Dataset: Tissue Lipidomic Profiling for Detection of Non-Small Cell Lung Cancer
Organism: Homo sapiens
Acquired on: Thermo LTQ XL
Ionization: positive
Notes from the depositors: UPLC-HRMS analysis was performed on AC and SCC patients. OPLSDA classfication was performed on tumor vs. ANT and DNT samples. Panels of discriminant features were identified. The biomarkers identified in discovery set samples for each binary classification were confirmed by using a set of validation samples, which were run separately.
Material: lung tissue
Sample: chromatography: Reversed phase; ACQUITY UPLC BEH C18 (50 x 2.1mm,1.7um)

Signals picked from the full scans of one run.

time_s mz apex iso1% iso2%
941 1078.918 3.4e6 - -
942 604.530 3.0e6 - -
942 119.105 2.0e6 - -
944 551.496 3.4e6 - -
944 1002.833 2.6e6 - -
947 102.977 3.9e6 - -
947 103.088 2.4e6 - -
950 368.421 2.4e6 - -
954 103.089 4.5e6 - -
955 931.762 3.5e6 - -
958 552.499 3.1e6 - -
959 906.817 3.9e6 - -
960 880.802 5.1e6 - -
960 884.796 4.4e6 - -
960 100.533 4.0e6 - -
961 575.496 3.0e6 - -
963 103.201 2.5e6 - -
966 860.798 5.1e6 65 -
967 933.776 2.9e6 - -
971 910.812 4.0e6 - -
973 100.645 4.4e6 - -
976 604.532 3.1e6 - -
977 502.288 3.8e6 - -
979 982.869 4.9e6 67 -
979 912.827 3.7e6 - -
982 563.536 4.3e6 - -
982 918.840 3.9e6 - -
983 899.781 3.1e6 - -
983 415.208 3.1e6 - -
989 119.106 3.8e6 - -
990 100.759 2.0e6 - -
994 130.158 2.3e6 - -
995 602.518 3.0e6 - -
1007 908.857 4.1e6 - -
1008 368.423 2.9e6 - -
1015 600.505 2.6e6 - -
1024 284.294 2.8e6 - -
1030 104.115 2.4e6 - -
1039 664.455 2.4e6 - -
1040 443.394 2.8e6 - -
1044 130.159 2.6e6 - -
1047 284.294 2.9e6 - -
1058 443.394 3.0e6 - -
1066 130.159 2.3e6 - -
1069 664.453 2.1e6 - -
